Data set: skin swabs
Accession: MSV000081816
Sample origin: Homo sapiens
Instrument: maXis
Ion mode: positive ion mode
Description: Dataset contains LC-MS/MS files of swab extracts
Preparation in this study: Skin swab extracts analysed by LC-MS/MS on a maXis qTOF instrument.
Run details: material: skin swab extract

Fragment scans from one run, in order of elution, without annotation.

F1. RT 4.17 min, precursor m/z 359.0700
No.	Ion m/z	norm. int.
1	193.0480	999
2	149.0185	419
3	101.0567	290
4	195.0575	275
5	114.0638	263
6	139.0703	263
7	243.1358	235
8	295.1960	208
9	133.0791	189
10	184.0243	189
11	357.1641	165
12	341.0609	159
13	152.9339	134
14	342.2094	125
15	245.8343	113
16	194.0478	40

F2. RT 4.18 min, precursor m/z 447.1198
No.	Ion m/z	norm. int.
1	237.0758	999
2	429.1160	942
3	193.0462	442
4	385.0906	409
5	341.0564	167
6	359.0709	157
7	342.0715	111
8	430.1229	103
9	221.1335	78
10	194.0480	77
11	431.1276	76
12	429.2589	75
13	386.0999	72
14	151.1003	66
15	89.0545	62
16	177.1117	62
17	254.0581	62
18	149.0231	53
19	224.0692	52
20	133.0804	51
21	238.0883	51
22	353.0212	51
23	387.1819	51
24	155.1101	46
25	237.1488	45
26	436.7677	44
27	178.1162	43
28	341.2037	43
29	213.1660	42
30	322.1498	41
31	445.2404	40
32	445.2911	40
33	323.2340	39
34	355.8722	38
35	255.0224	37
36	230.1221	37

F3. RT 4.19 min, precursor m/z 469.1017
No.	Ion m/z	norm. int.
1	177.1085	999
2	103.0722	896
3	430.2830	889
4	173.1182	848
5	174.1269	793
6	218.0941	732
7	189.0428	711
8	249.1632	711
9	144.0770	698
10	191.0661	677
11	133.1206	670
12	194.0493	609
13	155.0981	588
14	224.1263	588
15	87.0438	575
16	279.1446	575
17	458.2000	568
18	202.1219	541
19	157.0836	534
20	208.1227	527
21	254.1269	520
22	337.2228	520
23	466.8209	520
24	89.0568	506
25	332.1691	506
26	362.2311	506
27	161.1156	500
28	245.1591	500
29	403.1633	500
30	451.2811	472
31	299.1630	452
32	163.0623	410
33	375.2090	410
34	451.1719	410
35	187.0546	404
36	326.1454	397

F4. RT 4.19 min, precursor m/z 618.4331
No.	Ion m/z	norm. int.
1	618.4409	999
2	133.0898	350
3	601.4182	291
4	147.0976	210
5	205.1407	184
6	373.1936	172
7	393.9486	119
8	423.1576	119
9	130.0819	116
10	117.0857	114
11	615.0130	113
12	562.8354	112
13	155.1004	107
14	274.9347	104
15	201.1713	101
16	527.6360	101
17	146.0902	100
18	101.0576	98
19	227.1012	97
20	337.2012	97
21	455.9883	93
22	415.3275	91
23	175.0539	88
24	177.1053	88
25	441.0500	88
26	169.1175	87
27	254.9330	87
28	469.5338	87
29	175.0911	86
30	596.8796	83
31	615.3438	83
32	189.1119	81
33	307.2228	81
34	417.2179	81
35	616.9247	81
36	97.0625	80

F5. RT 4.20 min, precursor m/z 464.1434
No.	Ion m/z	norm. int.
1	237.0736	999
2	429.1120	416
3	133.0844	246
4	89.0562	160
5	103.0347	155
6	430.1241	150
7	462.2645	139
8	341.0558	137
9	283.2677	129
10	260.1293	127
11	223.1190	117
12	102.0654	114
13	272.1367	107
14	143.1093	105
15	193.0463	104
16	234.1454	103
17	107.0465	99
18	371.1496	99
19	117.0900	95
20	417.1486	95
21	229.1200	91
22	238.0766	91
23	309.2118	89
24	322.1324	89
25	385.0964	89
26	453.2286	89
27	205.0445	87
28	383.2824	86
29	228.1184	85
30	386.0919	83
31	269.0369	78
32	321.8785	77
33	404.1747	77
34	406.1943	77
35	381.2418	75
36	249.1282	73

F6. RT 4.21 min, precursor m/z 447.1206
No.	Ion m/z	norm. int.
1	429.1171	999
2	385.0912	648
3	237.0729	624
4	193.0492	322
5	341.0598	232
6	430.1170	192
7	134.0882	141
8	238.0796	127
9	359.0682	126
10	177.1073	115
11	334.2083	112
12	431.1072	111
13	217.1251	107
14	133.0848	103
15	89.0598	102
16	221.2014	99
17	180.1045	98
18	101.0580	96
19	281.0977	96
20	274.1810	92
21	87.0776	91
22	238.1187	88
23	336.1975	85
24	386.0903	84
25	444.2190	81
26	386.2166	78
27	282.1104	76
28	245.1816	75
29	140.0661	73
30	385.1507	72
31	409.2784	70
32	393.1633	68
33	163.0897	66
34	287.0956	66
35	147.0633	65
36	283.1002	65

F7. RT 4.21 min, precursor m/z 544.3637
No.	Ion m/z	norm. int.
1	193.0464	999
2	133.0844	840
3	544.3681	601
4	237.0725	492
5	177.1133	480
6	527.3446	400
7	87.0414	289
8	89.0637	267
9	149.0251	267
10	238.0777	232
11	221.1343	230
12	199.1183	185
13	147.1022	169
14	350.1624	157
15	265.1667	154
16	134.0882	147
17	131.0678	131
18	283.1736	127
19	261.8387	124
20	194.0488	123
21	329.1922	120
22	243.1429	108
23	369.1567	108
24	101.0572	107
25	305.1950	106
26	281.0928	105
27	498.8371	104
28	287.1818	102
29	370.1555	102
30	239.0816	101
31	263.1574	100
32	533.2723	100
33	117.0437	99
34	169.0977	98
35	124.0809	96
36	165.1170	96

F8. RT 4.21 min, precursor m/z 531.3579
No.	Ion m/z	norm. int.
1	133.0857	999
2	89.0588	853
3	237.0764	720
4	193.0484	634
5	177.1131	575
6	194.0483	457
7	360.7269	450
8	394.1911	450
9	529.3313	432
10	228.1134	427
11	281.0949	414
12	103.0366	399
13	188.1018	348
14	113.0646	330
15	225.1180	317
16	262.1051	309
17	295.6915	309
18	110.0339	286
19	218.0864	286
20	480.0325	256
21	232.1089	253
22	529.2512	240
23	427.0339	235
24	257.2286	220
25	503.2935	220
26	168.1063	215
27	335.2599	207
28	266.2037	202
29	513.3734	202
30	349.1883	197
31	351.2001	194
32	177.0546	192
33	410.2898	192
34	187.1074	189
35	345.1758	186
36	253.0732	179

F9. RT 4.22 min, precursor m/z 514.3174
No.	Ion m/z	norm. int.
1	133.0839	999
2	193.0454	787
3	339.1745	688
4	325.1274	508
5	481.2520	470
6	284.1320	459
7	177.1114	452
8	161.1113	424
9	281.1003	374
10	307.0100	353
11	89.0601	350
12	159.0253	346
13	221.1337	342
14	279.1898	342
15	304.1427	335
16	151.1292	332
17	496.2886	321
18	178.1186	318
19	455.2934	307
20	153.1016	304
21	409.2362	304
22	175.0904	300
23	365.0637	297
24	309.2040	290
25	337.1750	290
26	445.9775	275
27	263.0960	272
28	251.1628	254
29	307.0959	247
30	177.0541	240
31	193.1074	233
32	504.2728	233
33	194.0416	230
34	328.2036	230
35	117.0869	226
36	226.1014	226

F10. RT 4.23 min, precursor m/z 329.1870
No.	Ion m/z	norm. int.
1	329.1882	999
2	223.0676	82
3	327.1993	81
4	226.0728	78
5	309.1941	70
6	103.0728	60
7	307.9125	57
8	292.1384	56
9	189.1310	52
10	185.1247	50
11	186.1265	48
12	101.0549	43
13	327.1124	42
14	238.1243	23
15	313.1764	17

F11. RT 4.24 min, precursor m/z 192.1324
No.	Ion m/z	norm. int.
1	192.1363	999
2	119.0474	420
3	84.9606	205

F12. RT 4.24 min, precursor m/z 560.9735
No.	Ion m/z	norm. int.
1	133.0845	999
2	193.0479	764
3	89.0577	728
4	237.0724	597
5	177.1145	404
6	345.2016	340
7	228.1218	276
8	249.1721	250
9	194.0516	242
10	353.2214	225
11	221.1378	209
12	147.0987	200
13	275.1275	195
14	253.1359	186
15	149.0240	182
16	325.1083	177
17	169.1138	173
18	513.8150	171
19	102.0645	161
20	155.0973	161
21	134.0885	158
22	141.0903	158
23	148.1055	158
24	219.1288	156
25	271.1811	151
26	275.1821	150
27	283.1848	148
28	339.1004	148
29	103.0343	143
30	175.1010	143
31	460.2133	143
32	528.2513	143
33	309.1960	141
34	130.0900	140
35	343.1267	140
36	260.1326	138

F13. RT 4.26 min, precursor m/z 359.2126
No.	Ion m/z	norm. int.
1	359.2174	999
2	319.2206	225
3	341.2056	138
4	255.2083	128
5	301.2166	100
6	204.1802	76
7	200.1382	69
8	203.1812	67
9	109.0986	65
10	277.1953	63
11	167.1396	62
12	186.0076	59
13	187.1436	53
14	320.1378	52
15	279.1898	51
16	320.2248	51
17	325.1358	51
18	257.1832	50
19	302.2164	50
20	179.1555	49
21	203.1443	49
22	221.0472	49
23	323.1967	49
24	273.2203	48
25	253.1884	46
26	201.1425	44
27	340.1667	41
28	274.2173	40
29	342.2126	40
30	222.1467	39
31	357.1638	38
32	307.1954	38
33	238.8770	34
34	274.2613	30
35	301.1432	28
36	341.0609	27

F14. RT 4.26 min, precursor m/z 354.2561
No.	Ion m/z	norm. int.
1	273.2180	999
2	301.2122	894
3	319.2232	757
4	320.2333	390
5	255.2054	368
6	301.1811	294
7	289.1746	254
8	193.1206	253
9	303.2192	253
10	173.1343	232
11	203.1767	224
12	199.1410	194
13	245.2261	191
14	190.1271	167
15	194.1207	167
16	187.0894	160
17	183.0765	158
18	289.2022	151
19	267.9688	150
20	263.1636	143
21	235.1476	141
22	302.2153	141
23	325.2207	141
24	201.1626	132
25	161.1073	122
26	145.0940	119
27	241.1568	119
28	123.0783	117
29	213.1653	115
30	256.1917	115
31	233.1106	113
32	352.2532	112
33	313.2019	110
34	273.2473	105
35	337.2370	105
36	204.1821	103

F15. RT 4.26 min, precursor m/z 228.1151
No.	Ion m/z	norm. int.
1	186.9567	999
2	157.0921	924
3	193.1595	924
4	177.0369	893
5	145.9336	802

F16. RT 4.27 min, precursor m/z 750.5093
No.	Ion m/z	norm. int.
1	750.5200	999
2	733.4906	224
3	221.1367	218
4	133.0865	163
5	177.1089	150
6	747.4154	133
7	191.1262	121
8	267.1498	121
9	101.0569	116
10	387.1889	115
11	95.0491	109
12	589.3572	109
13	748.5207	109
14	747.9927	104
15	395.2395	103
16	147.0982	100
17	360.2225	97
18	380.1796	96
19	415.1862	94
20	264.1501	93
21	568.9305	93
22	199.0923	92
23	338.1623	92
24	103.0726	90
25	748.9696	90
26	87.0646	88
27	359.2089	88
28	283.1687	87
29	343.0975	86
30	417.1938	86
31	449.3101	86
32	281.1004	85
33	653.0760	85
34	707.0274	85
35	399.0983	83
36	289.1671	81

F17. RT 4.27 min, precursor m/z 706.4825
No.	Ion m/z	norm. int.
1	704.4696	999
2	690.4782	668
3	689.4666	602
4	91.0532	545
5	219.1142	530
6	147.0990	505
7	633.2425	505
8	319.2241	489
9	400.0442	479
10	249.1723	469
11	546.3608	469
12	281.1424	459
13	351.1714	433
14	207.0227	423
15	203.0929	408
16	340.1571	408
17	464.2653	403
18	161.1127	382
19	263.1812	377
20	359.2100	367
21	103.0639	362
22	471.1277	362
23	664.0720	341
24	370.1343	336
25	693.3490	336
26	692.1001	331
27	293.1942	326
28	338.1675	326
29	652.3165	326
30	360.2144	316
31	390.2122	316
32	555.1763	311
33	149.0540	306
34	373.1894	306
35	627.3348	306
36	401.2303	301

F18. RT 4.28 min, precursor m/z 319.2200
No.	Ion m/z	norm. int.
1	277.1794	999
2	273.2177	725
3	301.2182	594
4	319.2238	551
5	203.1818	489
6	274.2239	367
7	255.2070	191
8	302.2224	176
9	317.1887	164
10	231.1735	152
11	226.1629	151
12	127.0744	132
13	203.1487	131
14	285.1668	127
15	146.1012	122
16	107.0788	115
17	233.1262	114
18	147.1134	111
19	257.1826	111
20	259.1688	102
21	156.0734	100
22	109.0615	97
23	161.1146	97
24	95.0816	96
25	241.1638	96
26	192.1114	93
27	213.1425	92
28	123.0785	90
29	300.2434	87
30	149.0919	85
31	151.1065	84
32	260.0749	84
33	253.1917	83
34	189.1181	81
35	275.8866	77
36	217.1196	76

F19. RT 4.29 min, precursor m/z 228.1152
No.	Ion m/z	norm. int.
1	187.1257	999
2	110.0728	477
3	163.9370	383
4	144.9179	369
5	182.9326	297
6	213.1607	234

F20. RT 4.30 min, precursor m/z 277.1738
No.	Ion m/z	norm. int.
1	277.1779	999
2	231.1732	172
3	259.1650	54
4	213.1613	39
5	123.0779	28
6	139.1084	28
7	167.1041	22
8	109.0622	21
9	260.1728	20
10	149.0975	20
11	173.1305	20
12	232.1776	20
13	121.0986	15
14	124.0816	13
15	157.1004	11
16	97.0606	11
17	203.1437	10
18	135.0825	8
19	189.1607	7
20	161.0948	7
21	107.0838	7
22	95.0810	7
23	207.1366	6
24	215.1752	6
25	135.1150	5
26	275.1561	5

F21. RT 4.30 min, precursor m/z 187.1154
No.	Ion m/z	norm. int.
1	187.1182	999
2	163.1133	219
3	140.0024	160
4	169.1173	160
5	113.0637	145
6	145.1001	145
7	89.0521	70
8	142.9172	61
9	170.9828	27

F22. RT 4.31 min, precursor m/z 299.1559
No.	Ion m/z	norm. int.
1	299.1585	999
2	297.1847	333
3	297.1562	132
4	145.0998	112
5	257.2455	112
6	221.1274	110
7	135.1244	109
8	195.1253	107
9	238.1667	105
10	243.1441	102
11	279.1808	101
12	223.1383	91
13	184.0138	90
14	254.1294	78
15	236.1474	69

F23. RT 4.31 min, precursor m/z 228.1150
No.	Ion m/z	norm. int.
1	228.1164	999
2	186.9557	169
3	187.1180	167
4	180.9892	112
5	175.1439	109
6	210.9664	109
7	183.1499	99
8	212.0647	84
9	211.1672	45

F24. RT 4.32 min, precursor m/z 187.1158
No.	Ion m/z	norm. int.
1	187.1190	999
2	163.1175	91
3	164.1151	49
4	145.1015	45
5	171.1312	45
6	146.9589	30

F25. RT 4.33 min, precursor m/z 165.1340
No.	Ion m/z	norm. int.
1	138.1246	999
2	111.1124	189
3	143.9929	128
4	82.0664	66

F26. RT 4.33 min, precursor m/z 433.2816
No.	Ion m/z	norm. int.
1	227.1249	999
2	245.1329	742
3	415.2317	459
4	416.2354	459
5	397.2206	331
6	103.0690	305
7	341.2379	246
8	228.1240	243
9	171.0980	230
10	126.1048	225
11	191.1256	225
12	83.0861	216
13	228.1437	209
14	398.2213	188
15	229.1210	181
16	136.0854	165
17	196.1679	149
18	284.2227	149
19	351.2379	149
20	414.2433	149
21	417.2341	149
22	125.0919	142
23	395.1876	140
24	369.1305	135
25	233.1419	133
26	339.0154	131
27	431.2890	124
28	372.9621	122
29	341.1422	106
30	384.9173	106
31	323.3261	80
32	223.1461	69
33	333.1246	55
34	91.0524	53
35	235.1682	48

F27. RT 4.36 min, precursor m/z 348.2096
No.	Ion m/z	norm. int.
1	331.1892	999
2	203.1015	182
3	187.1116	172
4	346.2055	141
5	332.1964	139
6	313.1768	126
7	179.0675	123
8	119.0787	115
9	157.0612	108
10	140.0682	102
11	172.0853	97
12	227.1326	92
13	142.0712	91
14	287.1928	84
15	273.1806	71
16	211.1146	70
17	111.0904	64
18	189.0834	59
19	239.7613	53

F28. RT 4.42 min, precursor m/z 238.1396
No.	Ion m/z	norm. int.
1	178.1178	999
2	238.1380	566
3	197.1300	279
4	162.0858	193
5	160.1124	142
6	107.0771	33

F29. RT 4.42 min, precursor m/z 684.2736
No.	Ion m/z	norm. int.
1	385.0887	999
2	667.2662	379
3	681.4490	362
4	193.0461	355
5	681.4263	337
6	341.0614	200
7	682.4622	196
8	331.1555	172
9	177.1139	168
10	371.1730	158
11	654.0070	156
12	682.4240	152
13	235.1405	146
14	133.0850	144
15	290.1784	141
16	649.3928	136
17	319.2321	124
18	682.3254	122
19	473.1360	119
20	283.1729	118
21	648.9877	113
22	681.6842	112
23	430.1276	110
24	489.2362	109
25	681.1885	109
26	400.2566	103
27	265.1595	102
28	530.2961	102
29	282.0658	100
30	453.1386	100
31	313.0615	99
32	668.2548	99
33	167.1105	94
34	568.2606	94
35	562.7819	93
36	342.0593	91

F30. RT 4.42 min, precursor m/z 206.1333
No.	Ion m/z	norm. int.
1	206.1365	999
2	188.1254	298
3	172.1743	104
4	76.0772	70
5	165.1427	68
6	189.1714	19

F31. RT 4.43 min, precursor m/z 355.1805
No.	Ion m/z	norm. int.
1	353.2343	999
2	321.2044	779
3	336.2347	720
4	321.2405	607
5	334.1584	559
6	203.1032	548
7	147.0651	521
8	335.2160	467
9	229.1540	430
10	295.2052	419
11	339.2132	403
12	289.2147	387
13	332.2981	387
14	213.0975	371
15	267.1800	371
16	227.0029	360
17	199.1575	349
18	247.1994	349
19	177.1116	344
20	301.2081	322
21	337.2341	322
22	303.1038	306
23	253.2013	301
24	243.2057	295
25	212.2300	290
26	225.1629	290
27	336.1704	290
28	314.0706	279
29	353.1155	274
30	307.2259	269
31	313.2795	242
32	321.1427	220
33	270.0788	204
34	299.9059	156
35	321.0110	156
36	295.8985	124

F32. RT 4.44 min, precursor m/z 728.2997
No.	Ion m/z	norm. int.
1	385.0872	999
2	725.4616	675
3	728.3075	554
4	726.4702	488
5	711.2936	340
6	712.2867	279
7	429.1200	248
8	341.0597	208
9	386.0898	204
10	193.0543	197
11	313.0689	189
12	359.0717	165
13	430.1149	151
14	325.1376	141
15	259.0254	140
16	375.2016	140
17	277.0811	118
18	696.6214	112
19	416.1985	111
20	457.2152	111
21	600.5919	107
22	397.1867	103
23	261.1337	102
24	598.9603	102
25	342.0717	101
26	343.1902	101
27	645.5615	100
28	718.3884	98
29	295.6909	97
30	103.0364	93
31	473.1417	91
32	357.2305	90
33	353.2039	88
34	705.0334	88
35	471.1344	86
36	521.1195	86

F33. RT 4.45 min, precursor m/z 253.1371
No.	Ion m/z	norm. int.
1	235.1337	999
2	236.1325	468
3	209.1535	313
4	161.1311	288
5	237.1489	173
6	195.1754	169
7	163.1463	148
8	119.0825	146
9	219.1312	132
10	208.1423	122
11	189.1199	95
12	115.0356	51

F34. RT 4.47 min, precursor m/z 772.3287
No.	Ion m/z	norm. int.
1	385.0903	999
2	772.3327	644
3	386.0922	492
4	769.4990	424
5	770.4904	271
6	429.1109	247
7	756.3184	241
8	605.2294	184
9	193.0550	178
10	768.1292	173
11	648.3394	153
12	133.0836	152
13	659.3678	131
14	754.2481	129
15	768.1851	129
16	755.3074	126
17	88.0429	123
18	365.1843	120
19	373.1809	120
20	623.1370	120
21	358.9078	119
22	756.3913	114
23	228.1184	107
24	177.1084	105
25	757.3196	105
26	419.2276	104
27	520.2846	101
28	666.9193	101
29	430.1426	96
30	529.1935	95
31	283.1699	93
32	647.7434	90
33	235.1433	87
34	205.1411	84
35	339.0998	84
36	658.0187	84

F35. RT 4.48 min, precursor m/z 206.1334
No.	Ion m/z	norm. int.
1	206.1354	999
2	188.1240	254
3	170.0575	108
4	105.0384	92
5	202.0996	90
6	179.1370	84
7	175.1107	76
8	105.9382	27

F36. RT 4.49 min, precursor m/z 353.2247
No.	Ion m/z	norm. int.
1	289.2134	999
2	243.2064	537
3	335.2192	533
4	307.2278	529
5	261.2133	236
6	290.2175	161
7	121.0995	135
8	271.1996	118
9	353.2250	118
10	308.2221	118
11	253.1926	117
12	272.2131	109
13	203.1760	108
14	201.1618	103
15	317.2117	90
16	335.2610	88
17	336.2258	78
18	287.2321	73
19	299.1966	73
20	291.0549	67
21	335.1822	66
22	94.0669	63
23	173.1310	63
24	226.1231	63
25	255.1840	62
26	161.1266	60
27	290.1890	59
28	287.1883	58
29	250.1303	57
30	187.1487	57
31	337.2227	55
32	199.1381	52
33	275.1601	52
34	181.1164	50
35	351.2067	50
36	333.1613	48

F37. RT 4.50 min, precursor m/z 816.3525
No.	Ion m/z	norm. int.
1	813.5180	999
2	814.5212	555
3	386.0872	345
4	385.0891	341
5	237.0717	284
6	437.2103	201
7	193.0593	183
8	133.0894	180
9	406.6794	180
10	535.1765	180
11	606.3735	171
12	814.2416	171
13	438.2097	169
14	409.9637	167
15	309.1942	164
16	80.9452	158
17	158.9620	149
18	309.1092	142
19	329.1071	140
20	593.3132	140
21	765.3915	137
22	328.2203	135
23	453.1978	132
24	473.1396	132
25	517.1524	132
26	605.2469	132
27	649.6776	132
28	563.2012	130
29	242.0823	128
30	567.2953	128
31	331.8520	126
32	557.3290	126
33	429.1223	124
34	474.1460	121
35	710.1766	121
36	341.0442	119

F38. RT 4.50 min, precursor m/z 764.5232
No.	Ion m/z	norm. int.
1	764.5343	999
2	747.5156	220
3	175.1329	194
4	101.0612	188
5	206.1411	186
6	175.0950	184
7	158.0921	176
8	712.9877	175
9	669.3226	173
10	191.1180	167
11	748.4737	165
12	453.2767	155
13	722.6948	151
14	725.2267	146
15	147.0936	142
16	244.0850	142
17	430.2527	136
18	640.0666	134
19	347.1359	127
20	194.1064	123
21	555.3755	119
22	730.3317	117
23	212.0698	115
24	437.1781	113
25	264.1052	111
26	269.0636	111
27	747.4513	111
28	398.1419	107
29	433.2870	107
30	486.1842	107
31	414.2264	105
32	660.4386	104
33	541.3741	102
34	482.3800	100
35	614.3981	100
36	296.2329	98

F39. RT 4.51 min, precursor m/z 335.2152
No.	Ion m/z	norm. int.
1	271.2064	999
2	289.2141	928
3	243.2051	764
4	317.2067	754
5	261.2204	633
6	307.2271	583
7	277.1401	474
8	318.2120	344
9	159.1191	319
10	262.2230	299
11	253.1916	282
12	308.2400	245
13	333.2336	235
14	109.1013	233
15	185.1342	233
16	173.1305	222
17	121.0976	220
18	103.0522	211
19	183.0948	207
20	245.2122	205
21	183.1417	200
22	251.1698	200
23	165.1255	187
24	175.1479	177
25	333.1993	170
26	182.1207	168
27	163.1114	155
28	244.2188	151
29	315.1869	151
30	95.0857	149
31	201.1668	144
32	290.2171	140
33	181.1203	134
34	237.1582	134
35	312.0425	129
36	319.1908	129

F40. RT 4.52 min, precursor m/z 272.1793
No.	Ion m/z	norm. int.
1	255.1564	999
2	195.1358	632
3	256.1609	375
4	183.1738	112
5	177.1463	111
6	253.0921	111
7	228.2238	106
8	219.1292	85
9	193.1669	73
